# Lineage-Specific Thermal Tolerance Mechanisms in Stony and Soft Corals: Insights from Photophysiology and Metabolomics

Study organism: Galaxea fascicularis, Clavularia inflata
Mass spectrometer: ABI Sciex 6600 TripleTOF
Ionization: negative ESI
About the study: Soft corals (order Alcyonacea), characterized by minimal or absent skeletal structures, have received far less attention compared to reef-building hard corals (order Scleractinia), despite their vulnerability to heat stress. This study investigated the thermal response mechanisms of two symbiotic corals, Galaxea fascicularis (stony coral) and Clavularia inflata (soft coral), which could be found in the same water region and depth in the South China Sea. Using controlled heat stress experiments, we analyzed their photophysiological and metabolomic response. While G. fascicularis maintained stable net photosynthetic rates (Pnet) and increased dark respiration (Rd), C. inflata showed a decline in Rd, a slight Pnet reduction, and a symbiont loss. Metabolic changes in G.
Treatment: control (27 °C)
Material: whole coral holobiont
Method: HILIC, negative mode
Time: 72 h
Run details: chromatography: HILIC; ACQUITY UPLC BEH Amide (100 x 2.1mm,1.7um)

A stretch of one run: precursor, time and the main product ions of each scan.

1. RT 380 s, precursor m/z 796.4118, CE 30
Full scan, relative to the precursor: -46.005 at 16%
796.4106=100; 796.4842=6

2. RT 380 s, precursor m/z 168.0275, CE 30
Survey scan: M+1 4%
100.0410=100

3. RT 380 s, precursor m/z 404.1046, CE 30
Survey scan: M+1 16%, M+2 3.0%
61.9885=100

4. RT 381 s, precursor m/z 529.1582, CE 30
205.0482=7; 244.1964=5; 414.2826=2; 485.2952=9; 485.3260=3; 511.2504=18
529.1563=100

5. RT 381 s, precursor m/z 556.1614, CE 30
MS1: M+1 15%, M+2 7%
214.0479=100; 214.0702=9

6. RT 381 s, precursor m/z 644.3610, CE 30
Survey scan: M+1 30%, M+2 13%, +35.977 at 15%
600.3263=4; 644.3625=100

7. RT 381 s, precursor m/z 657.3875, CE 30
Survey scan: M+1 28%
315.2025=60; 613.3770=6; 613.3876=14; 657.3873=100

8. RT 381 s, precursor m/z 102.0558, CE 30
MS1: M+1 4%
42.0015=100

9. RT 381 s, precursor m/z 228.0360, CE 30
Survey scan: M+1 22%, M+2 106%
102.0543=69; 138.0410=64; 151.0188=100; 166.0331=52

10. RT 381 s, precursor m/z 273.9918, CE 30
88.0463=43; 124.0383=17; 159.0787=10; 168.0288=100

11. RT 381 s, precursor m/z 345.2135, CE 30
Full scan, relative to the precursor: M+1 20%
141.0705=22; 145.0971=100; 155.0828=69; 200.1835=26

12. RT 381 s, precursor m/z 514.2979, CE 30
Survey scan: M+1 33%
145.0620=5; 146.0447=2; 173.1027=2; 173.1101=2; 340.1872=3; 436.2556=2
472.2794=7; 496.2760=3; 496.2971=9; 514.3018=100

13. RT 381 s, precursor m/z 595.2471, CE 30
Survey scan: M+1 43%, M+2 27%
551.2673=7; 551.2986=10; 595.2443=100

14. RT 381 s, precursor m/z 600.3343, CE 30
556.2885=5; 556.3143=5; 570.3282=2; 582.3146=6; 600.3361=100

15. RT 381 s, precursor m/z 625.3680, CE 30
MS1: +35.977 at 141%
600.3316=5; 625.3630=100

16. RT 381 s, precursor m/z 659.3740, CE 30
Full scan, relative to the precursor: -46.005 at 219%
659.2885=6; 659.3101=6; 659.3635=100

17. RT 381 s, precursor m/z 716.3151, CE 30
610.2869=76; 672.2983=100

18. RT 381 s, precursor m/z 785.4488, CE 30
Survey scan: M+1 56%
214.0458=3; 741.3942=6; 785.4514=100

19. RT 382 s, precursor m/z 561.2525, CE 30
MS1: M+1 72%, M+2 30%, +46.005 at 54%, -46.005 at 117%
214.0488=90; 471.9586=100; 517.2767=70; 543.2507=36

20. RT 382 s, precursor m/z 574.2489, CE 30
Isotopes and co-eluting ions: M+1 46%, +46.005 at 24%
146.0438=5; 459.2112=3; 512.2288=9; 544.2308=22; 544.2529=9; 544.2766=6
556.1743=3; 556.2686=6; 556.2885=6; 574.2469=100

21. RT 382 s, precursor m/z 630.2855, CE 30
127.0532=19; 586.2357=40; 586.2782=32; 600.2787=57; 612.2750=62; 612.3115=49
630.2857=100

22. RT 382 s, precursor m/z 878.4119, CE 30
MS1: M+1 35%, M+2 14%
834.3793=2; 878.4177=100

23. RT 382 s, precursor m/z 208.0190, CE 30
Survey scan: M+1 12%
61.9886=100

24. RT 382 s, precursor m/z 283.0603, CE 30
59.0147=100; 247.0068=14

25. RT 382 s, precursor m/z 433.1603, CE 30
323.1671=46; 341.1669=35; 359.1544=60; 389.1696=100; 403.1897=38; 415.1784=26

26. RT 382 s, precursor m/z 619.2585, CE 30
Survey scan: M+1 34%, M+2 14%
531.1932=32; 619.2631=100

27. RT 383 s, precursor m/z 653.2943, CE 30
653.3292=100; 653.3866=33; 653.4081=33

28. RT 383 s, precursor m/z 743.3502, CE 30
725.3304=100; 743.3555=84

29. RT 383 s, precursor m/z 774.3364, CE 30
730.4017=99; 744.3636=100; 756.3163=50

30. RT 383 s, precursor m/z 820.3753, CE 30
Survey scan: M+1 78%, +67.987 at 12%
785.3311=100

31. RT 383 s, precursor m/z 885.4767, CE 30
885.3334=7; 885.4120=64; 885.4426=7; 885.4637=100; 885.5063=82

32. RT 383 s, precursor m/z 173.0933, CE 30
76.9717=4; 136.9404=100; 154.9513=11

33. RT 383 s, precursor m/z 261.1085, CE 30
161.0506=100

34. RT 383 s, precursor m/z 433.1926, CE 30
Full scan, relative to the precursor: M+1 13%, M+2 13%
59.0159=9; 128.0325=10; 240.1399=19; 284.1235=10; 332.1463=22; 359.1579=100
389.1540=24; 389.1698=45; 433.1934=19

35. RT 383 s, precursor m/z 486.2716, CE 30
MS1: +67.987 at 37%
128.0310=29; 145.0626=24; 146.0454=18; 173.1014=40; 284.1353=17; 355.2001=19
468.2600=22; 486.2672=100

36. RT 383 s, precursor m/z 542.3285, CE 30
131.0459=1; 151.0903=1; 243.1399=1; 243.1498=1; 396.2054=1; 409.2816=2
427.3002=11; 524.3218=2; 540.6042=1; 542.3275=100

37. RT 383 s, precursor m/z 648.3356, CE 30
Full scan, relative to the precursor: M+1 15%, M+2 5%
141.0168=4; 560.2778=35; 560.3022=6; 604.3127=100; 604.3466=5

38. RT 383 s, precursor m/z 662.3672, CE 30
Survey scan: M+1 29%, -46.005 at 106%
530.2977=21; 574.3168=24; 618.3461=49; 632.3239=3; 662.3766=100

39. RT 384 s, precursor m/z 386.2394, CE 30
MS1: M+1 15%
61.9902=33; 131.0891=19; 145.0984=100; 386.2407=90

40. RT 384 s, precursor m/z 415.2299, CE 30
131.0828=47; 145.0604=17; 173.1046=100; 180.0982=56; 224.0949=14; 286.1855=39
355.1979=43; 378.8639=18; 397.2153=73; 415.2243=99

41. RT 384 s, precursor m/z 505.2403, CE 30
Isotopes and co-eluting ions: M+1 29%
130.0609=11; 145.0903=3; 174.0791=4; 365.1219=7; 404.1869=7; 461.1861=5
461.2141=36; 461.2317=11; 487.2801=3; 505.2473=100

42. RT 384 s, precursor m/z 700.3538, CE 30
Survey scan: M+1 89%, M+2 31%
638.2740=100

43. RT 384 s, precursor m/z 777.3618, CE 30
759.3754=100; 777.3621=25

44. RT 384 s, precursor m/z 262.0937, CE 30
120.0112=100

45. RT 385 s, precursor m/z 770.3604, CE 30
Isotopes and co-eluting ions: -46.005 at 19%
141.0148=1; 677.4881=4; 726.3162=3; 726.3578=10; 752.3148=3; 770.3616=100

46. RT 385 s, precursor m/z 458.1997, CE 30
458.2601=100

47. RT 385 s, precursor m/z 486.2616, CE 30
409.2186=21; 451.2324=33; 468.2484=11; 468.2717=100; 486.2658=68

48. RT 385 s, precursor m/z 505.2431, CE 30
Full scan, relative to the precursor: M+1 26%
128.0335=4; 130.0636=6; 261.0959=3; 417.2315=8; 461.2144=83; 505.2436=100

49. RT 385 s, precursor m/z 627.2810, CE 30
505.2378=100; 590.7776=96; 609.2528=73

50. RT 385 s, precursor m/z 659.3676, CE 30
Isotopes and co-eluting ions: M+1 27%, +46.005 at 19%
615.2495=2; 615.3568=48; 629.3569=5; 641.2607=7; 641.3239=5; 659.3732=100

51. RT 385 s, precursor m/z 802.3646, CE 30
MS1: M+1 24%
802.3691=100; 802.3999=82; 802.4474=20

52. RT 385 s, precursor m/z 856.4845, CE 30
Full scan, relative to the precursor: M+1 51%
812.4514=2; 812.4749=2; 838.4492=1; 853.7725=1; 856.4910=100

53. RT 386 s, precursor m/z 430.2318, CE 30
129.0686=49; 145.0944=19; 386.2077=69; 386.2167=100; 386.2526=62; 400.2117=39
430.2350=12

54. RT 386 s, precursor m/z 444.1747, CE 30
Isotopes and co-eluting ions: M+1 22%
127.0532=64; 128.0383=64; 145.0645=46; 152.0752=23; 283.1430=64; 329.1476=77
444.1700=100

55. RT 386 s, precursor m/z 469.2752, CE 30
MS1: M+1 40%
61.9895=5; 226.1119=9; 242.1521=100; 425.2064=6; 469.2783=10

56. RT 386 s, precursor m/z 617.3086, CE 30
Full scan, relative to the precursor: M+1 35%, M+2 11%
471.2013=1; 617.3120=100

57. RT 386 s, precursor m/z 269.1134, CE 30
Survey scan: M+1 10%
66.9498=63; 74.0061=100; 101.0259=78

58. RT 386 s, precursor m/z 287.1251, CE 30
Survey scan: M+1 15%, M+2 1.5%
58.0064=23; 61.9885=39; 71.0141=17; 157.0594=25; 166.0409=51; 210.0295=100
225.0931=59; 232.9286=75

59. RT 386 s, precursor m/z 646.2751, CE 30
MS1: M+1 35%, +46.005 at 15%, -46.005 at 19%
141.0172=1; 341.1541=3; 405.1352=4; 499.2585=1; 602.2394=7; 602.2543=15
616.3251=3; 624.2676=8; 628.3062=2; 646.2825=100

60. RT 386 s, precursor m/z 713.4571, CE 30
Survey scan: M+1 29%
466.2473=1; 466.2604=4; 669.3070=2; 695.3907=4; 695.4513=27; 704.3477=4
713.4603=100

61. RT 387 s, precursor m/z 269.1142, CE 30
57.0353=42; 70.0285=100; 76.0028=49

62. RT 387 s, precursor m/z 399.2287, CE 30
59.0153=23; 61.9875=13; 131.0818=24; 147.0172=5; 175.0062=100; 223.0844=31
357.2092=8

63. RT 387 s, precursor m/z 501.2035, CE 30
172.1072=11; 324.1203=4; 395.1812=3; 457.2763=100; 501.2065=13

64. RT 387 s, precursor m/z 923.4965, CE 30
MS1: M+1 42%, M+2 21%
131.0440=2; 923.5051=100

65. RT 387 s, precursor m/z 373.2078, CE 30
146.0989=44; 158.1314=27; 240.1302=34; 240.9635=51; 242.8594=45; 245.1281=23
258.1327=58; 271.2097=48; 338.1644=93; 338.1889=100

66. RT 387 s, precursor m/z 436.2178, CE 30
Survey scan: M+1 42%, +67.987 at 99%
145.0965=23; 373.2292=100

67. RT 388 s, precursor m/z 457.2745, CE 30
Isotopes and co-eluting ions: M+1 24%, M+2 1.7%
439.2547=100

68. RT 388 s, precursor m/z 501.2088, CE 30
145.0982=3; 173.1033=3; 244.1744=10; 431.2229=13; 457.2753=100; 466.2551=5

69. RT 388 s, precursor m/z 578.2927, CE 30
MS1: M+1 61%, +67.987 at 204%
578.2604=35; 578.3030=100

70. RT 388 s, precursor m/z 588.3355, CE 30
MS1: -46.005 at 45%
445.9386=6; 500.2626=13; 500.2908=13; 544.3105=100; 570.3031=5; 570.3349=7
588.3364=50

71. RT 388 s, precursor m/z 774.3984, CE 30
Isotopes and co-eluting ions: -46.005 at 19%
630.3743=3; 711.4052=6; 744.3878=3; 756.3438=3; 774.4013=100

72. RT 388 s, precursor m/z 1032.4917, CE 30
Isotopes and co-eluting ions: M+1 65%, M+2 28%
1032.4189=8; 1032.4980=100

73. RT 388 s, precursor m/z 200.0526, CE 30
61.9858=100

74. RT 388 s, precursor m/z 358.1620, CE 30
59.0149=25; 145.0982=78; 171.0728=43; 236.1425=100

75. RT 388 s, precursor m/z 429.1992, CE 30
145.0974=48; 228.1007=100

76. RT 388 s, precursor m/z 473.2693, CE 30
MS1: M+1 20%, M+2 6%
131.0472=18; 145.0948=15; 186.1219=19; 367.1879=24; 429.2422=33; 443.2472=73
443.2632=30; 455.2457=14; 473.2698=100

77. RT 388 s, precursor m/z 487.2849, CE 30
109.0482=23; 128.0342=8; 145.0632=51; 145.0936=8; 161.0422=3; 202.1090=7
443.2562=100; 457.2750=27; 487.2874=17

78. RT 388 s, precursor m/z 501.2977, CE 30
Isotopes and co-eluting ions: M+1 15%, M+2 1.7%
432.2303=3; 457.2733=100; 471.2545=17

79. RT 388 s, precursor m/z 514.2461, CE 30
242.1623=31; 313.1577=70; 410.2168=100; 452.2118=84; 470.1859=64; 470.2239=43

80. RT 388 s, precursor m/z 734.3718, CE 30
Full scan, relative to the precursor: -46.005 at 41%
716.3375=6; 734.3734=100

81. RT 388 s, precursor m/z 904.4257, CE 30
882.4280=15; 895.3875=38; 895.4337=8; 904.4254=100

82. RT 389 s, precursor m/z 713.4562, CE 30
141.0180=4; 145.1032=3; 466.2679=9; 669.3299=6; 669.3804=8; 683.4062=23
683.4279=2; 695.4081=10; 695.4497=39; 713.4501=100

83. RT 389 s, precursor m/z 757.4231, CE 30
141.0138=5; 145.0641=8; 694.9094=8; 695.3312=8; 713.4144=21; 727.3009=6
727.3417=9; 739.3955=19; 748.3566=11; 757.4201=100

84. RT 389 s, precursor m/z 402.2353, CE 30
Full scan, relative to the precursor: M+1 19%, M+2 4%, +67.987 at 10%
61.9900=12; 145.0972=81; 202.1172=14; 257.2061=10; 314.2176=21; 328.2474=12
358.2068=100; 372.2225=55; 384.2152=17; 402.2326=66

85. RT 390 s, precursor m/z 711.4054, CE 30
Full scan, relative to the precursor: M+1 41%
681.3939=28; 681.4335=1; 693.4075=1; 711.4053=100

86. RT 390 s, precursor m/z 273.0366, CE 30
78.9593=94; 96.9708=8; 110.9869=100; 116.9302=48; 153.9961=10; 188.9380=15
241.0107=73; 273.0357=85

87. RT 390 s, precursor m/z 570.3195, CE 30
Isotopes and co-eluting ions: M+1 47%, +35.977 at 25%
281.1407=4; 492.2505=11; 509.2697=14; 510.2206=9; 526.2968=87; 570.3193=100

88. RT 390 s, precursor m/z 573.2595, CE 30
337.1151=20; 525.2756=25; 529.2445=75; 529.3100=8; 543.2919=17; 573.2609=100

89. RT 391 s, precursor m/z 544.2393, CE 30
471.2119=8; 471.2299=14; 497.2765=9; 500.2454=8; 500.2769=24; 500.2939=7
514.2975=100; 526.2488=33; 526.3051=22; 527.3085=9

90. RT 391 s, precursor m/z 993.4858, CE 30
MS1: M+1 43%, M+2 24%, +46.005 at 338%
931.4340=2; 949.4639=16; 993.4879=100

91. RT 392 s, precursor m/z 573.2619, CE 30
113.0288=13; 529.2382=100; 529.3034=21; 543.2803=21; 543.3107=19; 543.3419=19
555.2052=13; 555.2564=17; 555.2933=28; 573.2575=46

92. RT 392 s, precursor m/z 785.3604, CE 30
143.9932=22; 652.3428=35; 741.3953=31; 755.3391=25; 767.2743=63; 767.3338=25
767.3625=100; 767.3793=12; 767.4072=19; 767.4337=37

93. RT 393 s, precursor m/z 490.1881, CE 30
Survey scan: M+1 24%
244.1069=3; 245.0923=10; 382.1230=20; 416.1487=100; 446.1607=95; 490.1938=32

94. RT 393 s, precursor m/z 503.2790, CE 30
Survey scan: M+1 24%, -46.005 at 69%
174.0863=9; 296.0947=4; 429.2472=9; 443.2673=14; 455.2525=10; 459.2525=14
473.2669=100; 485.2029=30; 503.2749=85

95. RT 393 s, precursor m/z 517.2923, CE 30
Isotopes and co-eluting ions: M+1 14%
429.2368=19; 429.2632=14; 473.2785=100; 487.2914=35; 517.2889=31

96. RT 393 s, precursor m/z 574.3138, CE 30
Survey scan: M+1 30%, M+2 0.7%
486.2653=49; 530.2972=8; 544.2905=8; 574.3212=100

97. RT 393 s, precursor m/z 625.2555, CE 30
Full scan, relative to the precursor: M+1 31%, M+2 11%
581.2343=65; 625.2548=100

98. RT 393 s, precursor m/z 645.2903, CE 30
614.2706=22; 623.2784=33; 623.3047=22; 627.2740=100; 645.2868=73

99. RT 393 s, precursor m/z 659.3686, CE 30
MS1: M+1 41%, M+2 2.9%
585.3060=2; 615.3652=17; 615.3827=5; 629.3626=23; 641.3094=2; 659.3723=100

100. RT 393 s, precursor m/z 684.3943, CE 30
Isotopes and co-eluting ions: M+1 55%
640.3651=51; 640.4035=14; 662.3755=24; 684.3985=100

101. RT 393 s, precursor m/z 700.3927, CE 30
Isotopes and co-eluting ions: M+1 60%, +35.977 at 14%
656.3686=22; 700.3850=26; 700.4009=100

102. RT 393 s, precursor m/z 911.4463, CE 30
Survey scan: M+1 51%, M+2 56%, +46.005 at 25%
141.0224=2; 850.0645=2; 867.3623=8; 881.4188=2; 911.4442=100

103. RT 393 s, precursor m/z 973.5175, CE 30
141.0157=3; 880.4901=4; 973.5304=100

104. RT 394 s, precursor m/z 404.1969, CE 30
59.0117=10; 61.9889=100; 145.0996=45; 258.0834=30; 258.0992=10

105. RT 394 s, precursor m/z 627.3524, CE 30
627.2767=16; 627.3486=100

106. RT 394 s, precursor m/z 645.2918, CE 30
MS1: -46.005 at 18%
601.2781=49; 623.2869=100; 627.2591=100

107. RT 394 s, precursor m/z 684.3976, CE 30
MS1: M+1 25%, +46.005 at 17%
622.3781=6; 640.3660=9; 662.3582=7; 684.4003=100

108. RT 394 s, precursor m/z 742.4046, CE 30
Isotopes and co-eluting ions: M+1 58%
698.3810=9; 742.4001=100

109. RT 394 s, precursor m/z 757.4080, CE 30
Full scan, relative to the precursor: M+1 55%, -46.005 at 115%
713.2469=8; 757.4183=100

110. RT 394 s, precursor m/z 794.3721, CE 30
794.2938=100; 794.3555=44; 794.3768=33; 794.4034=22

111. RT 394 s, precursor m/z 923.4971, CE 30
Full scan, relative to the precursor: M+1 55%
923.4766=79; 923.5045=100

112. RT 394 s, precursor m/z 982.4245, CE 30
982.4330=100; 982.4598=6; 982.4738=3; 982.5623=9

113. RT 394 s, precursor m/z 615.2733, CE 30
241.1177=16; 355.1332=30; 541.2367=24; 571.2643=62; 571.3247=100; 585.3329=38
585.3550=25; 597.2623=13; 597.2863=38; 615.2669=32

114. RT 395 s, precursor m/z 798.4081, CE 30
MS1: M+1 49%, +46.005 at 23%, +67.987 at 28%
141.0182=42; 780.4116=100

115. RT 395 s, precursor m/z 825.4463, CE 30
737.4301=96; 807.4076=100

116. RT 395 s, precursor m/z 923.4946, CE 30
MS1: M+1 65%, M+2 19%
923.4377=11; 923.4881=100; 923.5079=47; 923.5516=6

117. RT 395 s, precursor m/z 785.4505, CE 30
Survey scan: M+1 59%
755.4454=1; 782.9551=1; 785.4554=100

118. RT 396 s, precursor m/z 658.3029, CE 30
312.1517=7; 427.1829=8; 524.2113=3; 614.3749=5; 640.2965=100; 658.3047=69
